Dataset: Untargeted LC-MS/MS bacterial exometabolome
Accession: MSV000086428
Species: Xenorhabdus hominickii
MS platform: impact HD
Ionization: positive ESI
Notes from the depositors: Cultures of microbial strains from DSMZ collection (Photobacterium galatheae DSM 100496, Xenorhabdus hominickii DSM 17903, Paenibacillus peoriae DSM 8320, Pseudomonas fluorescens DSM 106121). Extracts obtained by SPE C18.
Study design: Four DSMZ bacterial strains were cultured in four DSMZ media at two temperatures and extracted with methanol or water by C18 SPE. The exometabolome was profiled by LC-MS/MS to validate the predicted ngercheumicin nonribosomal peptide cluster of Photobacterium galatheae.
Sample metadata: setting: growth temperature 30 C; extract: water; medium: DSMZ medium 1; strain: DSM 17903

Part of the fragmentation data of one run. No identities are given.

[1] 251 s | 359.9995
strong (>30%): 104.991 163.043
medium (5-30%): 105.994 132.950 164.048 220.950 292.971

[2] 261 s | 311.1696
strong (>30%): 209.092
medium (5-30%): 111.002 153.022 181.095 191.079 210.095 237.090
weak (<5%): 108.986 125.018 135.008 149.025 149.060 154.026 163.078 181.021 203.037 219.076

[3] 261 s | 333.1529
strong (>30%): 149.025
medium (5-30%): 104.990 150.029 333.155
weak (<5%): 105.026

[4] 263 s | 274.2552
strong (>30%): 274.255
medium (5-30%): 88.028 106.044 256.242
weak (<5%): 102.047 123.043 133.068 161.063 230.226 257.250

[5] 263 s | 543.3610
strong (>30%): 410.280 525.353
medium (5-30%): 116.029 128.916 134.043 146.964 259.188 277.201 378.251 392.272 411.285 493.322 494.329 526.357
weak (<5%): 175.005 222.940 316.953 495.338

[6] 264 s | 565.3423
strong (>30%): 565.344
medium (5-30%): 132.952
weak (<5%): 253.124 291.135

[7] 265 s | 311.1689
strong (>30%): 209.092
medium (5-30%): 107.042 111.003 149.026 153.022 181.023 181.096 191.077 210.092 237.089
weak (<5%): 107.006 117.029 123.040 199.120

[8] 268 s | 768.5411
strong (>30%): 376.249
medium (5-30%): 377.252 394.261 398.232
weak (<5%): 378.253 393.279 395.263

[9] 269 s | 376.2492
strong (>30%): 292.186 302.170 376.249
medium (5-30%): 209.102 218.105 275.158 293.171 303.177 358.242
weak (<5%): 98.930 125.033 126.016 149.023 191.091 208.117 219.091 292.970 294.175

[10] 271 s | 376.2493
strong (>30%): 302.170 376.250
medium (5-30%): 208.119 209.102 218.102 275.157 292.186 293.173 303.170
weak (<5%): 125.032 126.017 149.025 210.110 219.088 292.129 294.184 311.132 358.240

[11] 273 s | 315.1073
strong (>30%): 104.990 149.026
medium (5-30%): 95.001 95.041 150.028 155.108
weak (<5%): 123.047 152.971 162.041

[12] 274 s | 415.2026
strong (>30%): 119.046
medium (5-30%): 107.042 120.050 135.043
weak (<5%): 108.048 123.038 132.949 136.047 188.977

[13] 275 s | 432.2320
strong (>30%): 107.042 119.046 135.043
medium (5-30%): 111.002 133.025 136.047
weak (<5%): 83.000 104.950 120.051 128.913 175.002 177.066

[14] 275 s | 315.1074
strong (>30%): 104.990 149.024
medium (5-30%): 81.021 95.041 98.931 105.994 137.097 150.028 155.072

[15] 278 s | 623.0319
strong (>30%): 540.003 623.032
medium (5-30%): 331.940 351.949 393.958 413.970 415.963 455.981 457.981 475.989 477.984 541.006 558.017
weak (<5%): 287.932 289.926 353.941 373.953 478.987

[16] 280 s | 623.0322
strong (>30%): 540.002 558.014 623.031
medium (5-30%): 289.927 331.939 351.947 393.960 413.970 415.964 455.980 475.987 477.982 541.008
weak (<5%): 395.958 457.977 494.000

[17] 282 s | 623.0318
strong (>30%): 477.983 540.002 558.012 623.032
medium (5-30%): 289.923 331.938 351.946 373.951 393.960 413.969 415.964 455.980 475.988 541.007
weak (<5%): 287.931 353.945 457.975 478.981

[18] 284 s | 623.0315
strong (>30%): 477.986 540.004 558.012 623.031
medium (5-30%): 331.940 351.945 393.960 413.965 415.964 455.981 457.977 475.987 541.007
weak (<5%): 333.935 349.952 353.941 395.956 478.978

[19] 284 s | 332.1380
strong (>30%): 149.025
medium (5-30%): 104.991 150.027
weak (<5%): 95.040 105.994

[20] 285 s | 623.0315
strong (>30%): 477.983 540.003 623.032
medium (5-30%): 247.913 289.924 331.937 351.948 393.961 413.966 415.962 455.983 475.990 541.006 558.012
weak (<5%): 269.919 291.921 478.985

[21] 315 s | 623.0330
strong (>30%): 477.985 540.002 558.013 623.032
medium (5-30%): 289.924 331.940 351.950 373.956 393.960 413.970 415.964 455.981 457.981 475.987 541.002
weak (<5%): 204.945 411.972 478.989

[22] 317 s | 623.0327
strong (>30%): 540.003 623.033
medium (5-30%): 289.926 331.939 351.950 393.962 413.969 415.965 455.982 475.989 477.983 541.004 558.015
weak (<5%): 311.929 353.945 457.973

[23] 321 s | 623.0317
strong (>30%): 540.002 558.015 623.032
medium (5-30%): 228.960 351.945 393.959 413.967 415.963 455.981 475.987 477.985 541.008
weak (<5%): 331.939 457.977

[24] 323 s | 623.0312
strong (>30%): 540.002 623.032
medium (5-30%): 228.959 289.928 329.946 331.940 351.948 393.961 413.966 415.964 455.980 475.990 477.983 541.007 558.019
weak (<5%): 290.912 333.935 457.974

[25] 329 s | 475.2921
strong (>30%): 251.026 307.093 363.159
medium (5-30%): 104.952 109.060 228.960 252.030 308.097 364.163 419.227 420.226 473.339
weak (<5%): 184.854 238.103

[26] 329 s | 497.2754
strong (>30%): 497.274
medium (5-30%): 104.947 107.924 120.950 186.967 268.981 365.171 441.213

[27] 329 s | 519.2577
strong (>30%): 519.258
medium (5-30%): 517.369
weak (<5%): 97.020 104.949 128.916 132.951 134.980 151.113 165.056 176.033 186.965 191.040 268.984

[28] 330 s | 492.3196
strong (>30%): 251.025 307.095 363.161 364.163 419.226
medium (5-30%): 104.948 128.916 252.031 308.097 420.225 475.297
weak (<5%): 132.948 170.984 176.034 186.965 269.033 365.163

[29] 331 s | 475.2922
strong (>30%): 251.025 307.094 363.161 473.342
medium (5-30%): 174.985 252.030 308.095 364.163 419.222
weak (<5%): 123.040 132.948 147.081 176.035 228.960

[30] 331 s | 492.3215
strong (>30%): 307.093 363.161
medium (5-30%): 104.949 251.027 308.098 364.162 365.165 419.224 420.233 441.212
weak (<5%): 132.954 174.982 175.005 186.966 252.034 268.975 309.108 475.301

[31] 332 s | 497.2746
strong (>30%): 497.277
medium (5-30%): 104.949 186.966 309.101 441.208 442.210
weak (<5%): 128.916 132.949 166.973 182.924 184.862 235.022 253.084 268.979 331.219

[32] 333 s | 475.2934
strong (>30%): 251.026 307.093 363.160
medium (5-30%): 104.949 228.959 252.029 308.097 364.162 419.223 473.336
weak (<5%): 64.926 128.916 184.861 264.935 269.034 309.103 365.161 420.230

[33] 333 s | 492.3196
strong (>30%): 251.026 307.094 363.161 419.226
medium (5-30%): 104.950 186.967 308.097 364.165 420.229
weak (<5%): 128.912 132.946 162.022 293.127 323.136 325.101 384.196 441.209 475.291

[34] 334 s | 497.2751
strong (>30%): 497.275
medium (5-30%): 104.949 186.968 441.210 442.211
weak (<5%): 128.916 162.019 181.055 308.091 309.104 337.098 363.164 364.165 443.217

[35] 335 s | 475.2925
strong (>30%): 251.025 307.094 363.160
medium (5-30%): 252.030 308.098 364.163 419.229
weak (<5%): 104.949 175.003 228.963 269.033 309.102 325.107 365.168 473.334

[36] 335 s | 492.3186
strong (>30%): 251.026 307.093 363.161 419.226
medium (5-30%): 308.099 364.164 420.232 475.293
weak (<5%): 252.029 365.166 441.208

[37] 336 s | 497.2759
strong (>30%): 497.274
medium (5-30%): 365.168 441.210 442.212
weak (<5%): 104.949 132.949 164.889 179.078 186.965 252.029 307.092 308.095 309.098 364.164 366.167 385.138 443.210 459.219

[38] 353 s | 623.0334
strong (>30%): 540.003 558.012 623.032
medium (5-30%): 228.961 287.931 393.959 413.972 415.963 455.979 457.973 475.987 477.983 541.002
weak (<5%): 331.942 351.946

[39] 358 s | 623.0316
strong (>30%): 540.004 623.030
medium (5-30%): 228.960 289.925 331.943 351.948 353.944 393.960 413.966 415.965 455.983 475.991 477.984 478.976 541.004 558.013
weak (<5%): 559.021

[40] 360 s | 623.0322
strong (>30%): 540.004 623.030
medium (5-30%): 228.960 393.959 413.964 415.964 455.979 475.984 477.985 541.007 558.014 559.030
weak (<5%): 331.942 333.934 351.949 416.955 457.976

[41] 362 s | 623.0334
strong (>30%): 477.982 540.001 623.032
medium (5-30%): 228.963 331.939 351.949 373.953 393.960 413.964 455.980 475.991 541.005 558.014
weak (<5%): 269.920 289.926 415.961 457.974 478.981

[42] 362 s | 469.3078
strong (>30%): 469.307
medium (5-30%): 104.949 166.975 184.859 467.259
weak (<5%): 132.949

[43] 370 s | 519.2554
strong (>30%): 519.258
medium (5-30%): 104.948 184.859 517.368
weak (<5%): 107.924 128.915 132.949 146.966 186.964 187.971 188.944 228.960 235.112 269.990 517.473

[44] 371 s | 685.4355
strong (>30%): 519.256 685.439
medium (5-30%): 132.949 211.180 228.963 337.107 494.445 509.456 510.452 520.265 531.435 532.437 549.487 629.417 630.418
weak (<5%): 95.041 242.827

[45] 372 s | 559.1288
strong (>30%): 228.959 357.054 559.130
medium (5-30%): 184.862 223.039 224.040 225.022 225.040 227.015 286.992 299.046 300.046 301.043 301.196 302.044 355.059 356.061 358.059

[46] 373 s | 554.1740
strong (>30%): 223.041 225.019 284.992 299.046 355.059
medium (5-30%): 72.997 184.857 224.038 226.017 228.959 285.991 300.045 301.044 301.191 356.060 357.055 371.091 551.631

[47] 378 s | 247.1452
strong (>30%): 124.048
medium (5-30%): 148.051 165.082 184.855
weak (<5%): 189.084

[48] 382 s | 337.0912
strong (>30%): 104.949
medium (5-30%): 172.950 175.005 176.035 184.860 185.863 186.963 337.091

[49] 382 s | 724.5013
strong (>30%): 548.463 724.500
medium (5-30%): 184.861 549.468 685.438 686.437
weak (<5%): 120.926 186.966 228.957 244.934 327.217 346.779 550.474 551.499 590.477 687.437 721.463 722.471

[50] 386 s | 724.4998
strong (>30%): 534.482 548.462 685.437 724.501
medium (5-30%): 163.977 184.860 228.956 310.300 346.774 516.472 535.488 549.465 552.497 553.495 563.508 683.453 686.436 721.484

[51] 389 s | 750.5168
strong (>30%): 574.481 750.518
medium (5-30%): 575.478 747.492 748.490
weak (<5%): 120.929 167.952 184.860 337.094 346.772 347.775 448.810 616.482

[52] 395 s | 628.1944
strong (>30%): 223.040 284.991 299.044 355.057 356.058
medium (5-30%): 167.024 224.039 225.019 281.032 285.991 297.064 300.045 303.003 357.057 359.015 360.019 371.091 429.080

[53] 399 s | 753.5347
strong (>30%): 576.495 753.536
medium (5-30%): 577.498 750.507
weak (<5%): 578.497 618.511 749.502 751.512

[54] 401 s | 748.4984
strong (>30%): 576.494
medium (5-30%): 577.498 748.496
weak (<5%): 578.497 618.510

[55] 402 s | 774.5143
strong (>30%): 774.514
weak (<5%): 120.950 158.969 160.949 220.975 314.191 548.320 602.512 756.501 757.504

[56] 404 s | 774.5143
strong (>30%): 774.514
medium (5-30%): 602.511
weak (<5%): 132.950 160.950 220.980 413.254 523.473 536.503 603.512 712.510 713.513 714.480 756.505 757.506 771.531

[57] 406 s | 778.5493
strong (>30%): 775.519 778.549
medium (5-30%): 602.511 603.513 774.512 776.522
weak (<5%): 184.859 523.471 524.465 604.522 722.463 723.488 757.514 758.510

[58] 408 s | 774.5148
strong (>30%): 774.515
medium (5-30%): 602.509
weak (<5%): 104.950 120.946 123.076 184.860 220.981 284.803 299.243 346.774 523.467 603.514 619.502 756.497 757.508

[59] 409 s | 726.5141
strong (>30%): 536.502 685.438 686.441 726.515
medium (5-30%): 163.975 244.205 292.284 310.296 337.089 518.490 537.502 550.478 551.485 554.513 563.502 687.441 723.478 723.522

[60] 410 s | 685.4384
strong (>30%): 685.438
medium (5-30%): 163.977 519.259
weak (<5%): 120.927 184.858 284.277 494.488 495.504 497.263 509.453 510.456 520.257 523.467 524.472 545.449 546.450 553.332 643.435

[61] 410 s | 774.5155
strong (>30%): 774.514
medium (5-30%): 602.509
weak (<5%): 104.948 116.104 160.952 184.862 194.979 293.116 523.467 603.512 658.519 708.452 714.482 756.495 757.510 771.581

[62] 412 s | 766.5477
strong (>30%): 766.548
medium (5-30%): 590.511 591.514
weak (<5%): 572.497 592.519 685.436 686.443

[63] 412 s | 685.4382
strong (>30%): 494.487 685.437
medium (5-30%): 228.209 266.267 284.277 302.288 495.489 512.500
weak (<5%): 120.928 163.976 476.480 509.455 513.504 519.252 523.469 545.448 643.434 670.524

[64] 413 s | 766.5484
strong (>30%): 766.548
medium (5-30%): 590.511 591.514
weak (<5%): 592.516 632.521

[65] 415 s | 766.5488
strong (>30%): 766.549
medium (5-30%): 590.511 591.514
weak (<5%): 592.518

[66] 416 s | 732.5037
strong (>30%): 732.503
medium (5-30%): 560.499
weak (<5%): 116.951 160.949 220.979 310.292 534.494 536.498 537.511 554.521 556.473 557.467 561.507 590.524 670.506 672.480 714.494 715.501

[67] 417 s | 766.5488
strong (>30%): 766.548
medium (5-30%): 590.512 591.513
weak (<5%): 324.309 576.536 577.537 592.517 632.522

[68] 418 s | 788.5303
strong (>30%): 788.531
medium (5-30%): 616.527 732.504
weak (<5%): 124.048 160.950 220.982 568.529 617.527 722.474 726.528 728.509 733.507 770.524 771.521 784.538 785.536 786.038 786.542

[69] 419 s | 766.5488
strong (>30%): 766.549
medium (5-30%): 576.532 590.511 591.515
weak (<5%): 270.223 306.302 324.309 558.520 572.497 577.537 587.516 592.519 594.545 595.545 632.523 752.570 763.557 764.560

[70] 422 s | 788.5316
strong (>30%): 788.532
medium (5-30%): 732.503 785.538
weak (<5%): 124.051 160.947 220.977 500.328 612.492 616.527 617.524 722.472 726.523 728.508 733.503 770.524 771.516 784.534 786.543

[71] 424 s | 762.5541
strong (>30%): 565.538 590.512 759.522 762.551
medium (5-30%): 292.277 310.298 564.536 566.534 582.543 583.549 586.518 587.517 591.516 685.437 758.513 760.525
weak (<5%): 311.296 584.554

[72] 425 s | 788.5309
strong (>30%): 788.532
medium (5-30%): 732.502 785.539
weak (<5%): 117.052 184.858 186.096 220.979 242.818 550.518 591.553 612.491 616.528 722.483 733.499 770.511 771.526 784.541 786.546

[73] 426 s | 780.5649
strong (>30%): 780.567
medium (5-30%): 116.103 604.529 605.535 722.467
weak (<5%): 181.967 184.860 429.271 473.969 519.260 572.533 590.550 608.556 723.481 757.518 766.538 777.526 778.547

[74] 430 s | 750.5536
strong (>30%): 750.553
medium (5-30%): 574.515 575.519
weak (<5%): 576.521 577.525 616.536 748.487
